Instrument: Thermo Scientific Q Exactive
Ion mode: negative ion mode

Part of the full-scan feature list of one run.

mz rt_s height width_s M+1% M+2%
136.863 607 6.0e5 22 - -
219.019 609 5.7e5 12 9 40
343.172 609 5.5e5 14 - -
317.139 609 5.2e5 15 13 -
130.040 610 7.4e6 10 8 -
288.076 610 2.6e6 19 - -
272.098 610 8.0e5 21 9 -
246.065 610 6.9e5 21 10 -
147.946 610 5.9e5 77 - -
130.134 614 4.5e6 8 - -
146.908 614 5.0e5 59 - -
114.936 616 1.6e6 19 - -
126.905 617 1.5e6 18 - -
130.134 620 1.7e6 13 - -
114.936 623 1.5e6 43 - -
148.043 624 2.2e7 18 0 5
149.047 624 1.3e6 18 3 5
130.040 624 5.2e5 10 - -
125.900 625 3.4e6 49 - -
130.040 625 6.1e5 10 - -
126.905 638 1.3e6 20 - -
134.894 640 7.7e5 29 - -
105.989 654 5.5e5 144 - -
262.069 669 6.5e5 30 12 -
146.966 670 2.1e6 24 - -
126.905 670 1.3e6 29 - -
180.066 672 3.6e7 17 10 1
125.899 672 3.1e6 20 - -
338.055 672 7.6e5 23 12 -
217.003 683 2.1e7 42 7 1
141.017 683 7.3e6 111 4 -
201.025 683 6.2e6 42 6 14
202.026 683 7.5e5 42 16 8
374.992 683 5.0e5 21 9 -
174.992 687 2.3e6 66 4 -
126.905 687 1.6e6 13 - -
75.008 687 1.6e6 196 - -
128.035 687 8.2e5 21 5 -
132.982 689 5.3e5 11 - -
298.160 690 7.0e6 8 6 1
199.969 690 5.9e6 7 3 9
196.061 690 4.5e6 8 10 1
361.155 690 1.4e6 8 5 -
174.104 690 7.3e5 8 - -
144.030 690 6.1e5 11 5 -
297.156 690 5.3e5 7 - -
357.109 692 3.2e6 10 18 -
124.007 692 1.5e6 7 - -
400.111 693 1.4e6 11 14 8
117.068 693 9.5e5 13 5 -
274.060 693 6.8e5 18 10 -
116.071 694 2.7e8 13 6 -
134.894 694 2.0e6 27 - -
198.074 694 1.1e6 16 7 -
127.897 694 1.0e6 44 - -
293.175 696 1.7e6 20 18 -
316.116 696 1.1e6 8 5 5
212.059 696 7.7e5 11 5 -
136.891 696 6.4e5 26 - -
114.936 697 2.0e6 40 - -
126.905 701 2.7e6 31 - -
172.957 701 6.9e5 27 - -
208.934 701 6.6e5 24 - -
194.905 707 1.2e6 27 - -
235.953 707 9.4e5 20 - -
83.025 707 8.7e5 138 - -
125.900 709 2.5e6 27 - -
284.144 719 1.1e6 13 7 -
184.995 720 1.0e6 6 - -
248.071 722 1.7e7 36 0 2
91.031 722 1.6e6 6 - -
92.062 724 7.9e5 6 - -
245.218 724 7.0e5 6 - -
92.006 724 6.3e5 6 - -
259.076 724 6.0e5 28 - -
179.038 724 5.7e5 18 - -
244.973 724 5.5e5 6 - -
134.047 726 1.5e6 6 - -
302.155 726 9.7e5 22 - -
221.052 727 5.9e7 28 0 33
220.049 727 4.8e6 28 - -
366.149 727 2.0e6 22 9 -
222.046 727 1.6e6 29 - -
247.068 727 1.5e6 35 - -
92.063 727 9.1e5 8 - -
245.220 727 8.0e5 11 - -
72.993 727 5.6e5 18 - -
76.039 727 5.5e5 10 - -
74.044 727 5.2e5 11 - -
185.157 729 2.2e6 8 - -
184.996 730 3.0e6 8 - -
92.006 731 1.3e6 8 - -
87.027 731 9.9e5 11 - -
74.003 731 7.1e5 17 - -
220.948 731 6.3e5 25 - -
327.100 731 5.9e5 26 - -
377.145 731 5.3e5 25 - -
118.000 731 5.2e5 17 - -
185.076 733 2.8e8 21 0 1
245.097 733 1.1e8 21 0 2
371.159 733 3.4e7 18 0 2
167.065 733 3.1e7 21 - -
184.072 733 2.3e7 21 - -
244.093 733 8.1e6 19 - -
370.156 733 5.1e6 18 - -
246.100 733 2.3e6 19 - -
378.142 733 1.8e6 26 - -
231.081 733 9.9e5 21 - -
431.180 733 9.3e5 17 - -
179.056 733 8.1e5 21 10 -
135.048 733 6.1e5 19 - -
309.131 733 5.1e5 17 - -
92.034 734 7.5e7 21 0 1
118.041 734 3.5e7 21 - -
123.048 734 3.2e7 21 0 1
105.037 734 2.1e7 21 - -
379.145 734 1.3e7 25 1 2
89.043 734 4.3e6 19 2 -
378.148 734 3.1e6 25 - -
166.062 734 2.7e6 21 - -
183.069 734 1.9e6 19 - -
148.051 734 1.7e6 21 - -
73.020 734 1.4e6 21 - -
565.228 734 1.1e6 26 - -
76.039 734 7.7e5 7 - -
223.056 734 7.3e5 28 - -
221.157 734 6.0e5 17 - -
219.009 734 5.2e5 21 - -
74.023 735 3.7e7 21 - -
149.055 735 2.0e7 21 - -
136.051 735 8.6e6 21 - -
154.062 735 6.5e6 21 - -
90.019 735 5.4e6 21 - -
185.155 735 3.2e6 10 - -
91.031 735 3.0e6 18 - -
100.030 735 2.5e6 21 - -
117.038 735 2.4e6 21 - -
131.044 735 1.8e6 19 - -
122.045 735 1.8e6 21 - -
104.034 735 1.3e6 19 - -
245.218 735 1.0e6 10 - -
74.999 737 2.1e6 19 - -
87.027 737 1.0e6 7 - -
244.977 738 5.2e5 10 - -
89.024 741 1.0e6 142 - -
185.157 742 5.7e5 14 - -
265.082 752 1.2e6 9 12 3
125.900 757 1.7e6 21 - -
265.083 776 7.7e5 19 13 -
115.051 776 7.4e5 10 5 -
174.992 790 1.8e6 88 4 -
235.953 792 1.1e6 72 - -
105.989 795 6.0e5 101 - -
118.010 798 6.0e5 11 - -
359.124 798 5.9e5 10 17 -
304.134 799 1.4e6 19 4 -
259.091 799 1.1e6 19 8 -
200.054 799 5.9e5 26 8 -
276.040 799 5.8e5 23 8 -
203.028 799 5.1e5 21 - -
217.003 801 8.3e6 73 7 1
146.966 801 8.8e5 70 - -
118.051 802 3.8e7 21 0 1
123.902 802 4.8e6 59 1 71
119.054 802 1.7e6 21 2 -
72.009 802 8.6e5 33 - -
131.035 802 6.8e5 20 6 -
164.038 805 2.7e6 16 5 5
121.029 805 2.2e6 147 - -
134.047 805 1.9e6 163 6 -
292.016 805 1.4e6 23 4 2
286.123 805 1.4e6 10 3 -
117.019 805 1.3e6 11 4 -
127.897 805 7.1e5 62 - -
118.091 805 6.1e5 11 5 -
118.010 806 6.0e5 16 4 -
111.020 808 6.0e5 101 6 -
103.003 813 2.0e6 10 4 1
172.957 813 8.8e5 75 - -
74.024 815 6.3e6 14 2 1
145.061 816 1.3e6 11 6 -
146.045 819 1.4e6 9 6 2
219.562 823 1.7e6 9 18 -
440.132 823 1.6e6 7 18 -
278.000 823 8.8e5 40 3 9
104.035 825 1.3e7 16 3 1
115.920 825 1.1e6 18 - -
202.026 825 5.0e5 70 - -
236.952 829 3.1e6 18 3 2
194.905 832 2.4e7 17 - -
116.928 832 1.4e7 25 - -
195.905 832 3.9e6 17 9 2
272.883 832 2.9e6 17 - -
117.928 832 1.5e6 25 7 -
192.911 832 1.2e6 18 - -
201.025 833 3.9e6 73 - -
294.831 833 2.0e6 4 - -
216.853 833 1.7e6 4 - -
99.926 833 9.6e5 18 - -
114.934 833 7.4e5 25 - -
